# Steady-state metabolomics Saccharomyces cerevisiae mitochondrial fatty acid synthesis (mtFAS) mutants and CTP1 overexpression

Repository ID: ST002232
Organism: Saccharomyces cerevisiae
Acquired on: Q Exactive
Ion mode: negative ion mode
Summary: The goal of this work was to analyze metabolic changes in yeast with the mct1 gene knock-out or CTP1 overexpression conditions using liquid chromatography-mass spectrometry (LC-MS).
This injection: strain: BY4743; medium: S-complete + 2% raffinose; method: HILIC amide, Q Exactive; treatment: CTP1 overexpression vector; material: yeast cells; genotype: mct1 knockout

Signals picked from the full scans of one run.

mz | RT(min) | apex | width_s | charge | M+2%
106.036 | 5.15 | 1.8e6 | 2 | - | -
147.040 | 5.15 | 1.8e6 | 6 | - | -
133.016 | 5.16 | 1.6e6 | 3 | - | -
131.041 | 5.16 | 4.2e6 | 3 | - | -
106.046 | 5.16 | 2.1e6 | 1 | - | -
135.035 | 5.17 | 6.0e6 | 2 | - | -
134.043 | 5.17 | 6.5e6 | 3 | - | -
170.024 | 5.18 | 4.3e6 | 2 | - | -
106.045 | 5.19 | 3.9e6 | 4 | - | -
97.005 | 5.19 | 2.9e6 | 3 | - | -
118.005 | 5.19 | 2.8e6 | 2 | - | -
102.010 | 5.19 | 2.3e6 | 2 | - | -
198.042 | 5.19 | 2.2e6 | 2 | - | -
185.058 | 5.19 | 1.4e6 | 2 | - | -
147.032 | 5.19 | 8.2e6 | 1 | - | -
93.010 | 5.19 | 7.6e6 | 5 | - | -
159.032 | 5.19 | 6.9e6 | 2 | - | -
170.047 | 5.19 | 5.8e6 | 2 | - | -
133.041 | 5.19 | 4.6e6 | 2 | - | -
82.030 | 5.19 | 4.2e6 | 2 | - | -
104.026 | 5.19 | 3.6e6 | 4 | - | -
141.021 | 5.19 | 3.4e6 | 1 | - | -
131.041 | 5.19 | 3.3e6 | 2 | - | -
121.028 | 5.19 | 3.3e6 | 4 | - | -
132.040 | 5.19 | 3.1e6 | 2 | - | -
107.038 | 5.19 | 3.0e6 | 1 | - | -
81.046 | 5.19 | 2.9e6 | 16 | - | -
135.020 | 5.19 | 2.2e6 | 2 | - | -
173.066 | 5.19 | 2.0e6 | 3 | - | -
121.056 | 5.19 | 1.9e6 | 4 | - | -
145.016 | 5.19 | 1.9e6 | 4 | - | -
156.032 | 5.19 | 1.6e6 | 4 | - | -
215.058 | 5.19 | 1.4e6 | 2 | - | -
114.010 | 5.19 | 1.4e6 | 7 | - | -
101.000 | 5.19 | 1.3e6 | 4 | - | -
136.052 | 5.22 | 5.6e6 | 2 | - | -
82.030 | 5.22 | 4.4e6 | 4 | - | -
133.041 | 5.23 | 4.7e6 | 7 | - | -
141.021 | 5.23 | 3.7e6 | 1 | - | -
124.016 | 5.23 | 2.6e6 | 3 | - | -
173.058 | 5.23 | 1.8e6 | 2 | - | -
106.046 | 5.23 | 1.6e6 | 1 | - | -
92.029 | 5.24 | 2.8e6 | 6 | - | -
656.380 | 5.24 | 1.3e6 | 7 | - | -
537.331 | 5.25 | 1.6e6 | 7 | - | -
82.041 | 5.26 | 3.4e6 | 2 | - | -
309.026 | 5.26 | 2.4e6 | 5 | - | -
554.345 | 5.26 | 1.4e6 | 5 | - | -
170.024 | 5.27 | 3.4e6 | 3 | - | -
150.042 | 5.27 | 1.6e6 | 20 | - | -
293.052 | 5.27 | 3.6e6 | 5 | - | -
279.039 | 5.28 | 4.4e6 | 3 | - | -
233.973 | 5.28 | 2.1e6 | 2 | - | -
135.971 | 5.28 | 1.5e6 | 3 | - | -
134.042 | 5.29 | 3.5e6 | 3 | - | -
293.127 | 5.30 | 1.4e6 | 5 | - | -
117.029 | 5.30 | 1.2e6 | 6 | - | -
82.041 | 5.32 | 4.4e6 | 3 | - | -
185.071 | 5.32 | 1.6e6 | 9 | - | -
303.111 | 5.32 | 1.3e6 | 3 | - | -
149.055 | 5.32 | 1.3e6 | 9 | - | -
82.030 | 5.32 | 5.0e6 | 3 | - | -
144.044 | 5.32 | 3.3e6 | 5 | - | -
174.042 | 5.32 | 2.8e6 | 6 | - | -
146.047 | 5.32 | 2.6e6 | 10 | - | -
106.046 | 5.32 | 2.6e6 | 2 | - | -
171.032 | 5.32 | 2.0e6 | 7 | - | -
215.069 | 5.32 | 1.8e6 | 9 | - | -
90.013 | 5.32 | 1.8e6 | 3 | - | -
129.034 | 5.32 | 1.8e6 | 7 | - | -
130.029 | 5.32 | 1.7e6 | 4 | - | -
106.037 | 5.32 | 1.6e6 | 3 | - | -
197.047 | 5.32 | 1.6e6 | 5 | - | -
234.957 | 5.32 | 9.1e6 | 2 | - | -
279.039 | 5.32 | 5.0e6 | 1 | - | -
216.053 | 5.32 | 1.5e6 | 8 | - | -
119.049 | 5.33 | 2.0e6 | 4 | - | -
149.036 | 5.33 | 1.9e6 | 7 | - | -
145.040 | 5.33 | 1.3e6 | 2 | - | -
108.040 | 5.33 | 4.2e6 | 8 | - | -
121.028 | 5.33 | 3.4e6 | 4 | - | -
111.020 | 5.33 | 3.3e6 | 20 | - | -
124.016 | 5.33 | 2.3e6 | 2 | - | -
118.005 | 5.33 | 2.3e6 | 6 | - | -
91.034 | 5.33 | 1.6e6 | 2 | - | -
103.018 | 5.33 | 1.3e6 | 4 | - | -
175.026 | 5.34 | 1.3e6 | 6 | - | -
130.046 | 5.35 | 2.8e6 | 8 | - | -
155.037 | 5.36 | 7.8e6 | 7 | 1 | -
144.021 | 5.36 | 2.8e6 | 6 | - | -
122.056 | 5.36 | 2.0e6 | 9 | - | -
114.010 | 5.36 | 1.8e6 | 2 | - | -
156.032 | 5.36 | 1.5e6 | 8 | - | -
599.358 | 5.36 | 1.3e6 | 7 | - | -
97.005 | 5.36 | 2.7e6 | 6 | - | -
93.010 | 5.37 | 8.1e6 | 1 | - | -
158.047 | 5.37 | 7.8e6 | 4 | 1 | -
159.032 | 5.37 | 7.4e6 | 6 | - | -
120.021 | 5.37 | 7.3e6 | 5 | - | -
119.025 | 5.37 | 7.1e6 | 8 | - | -
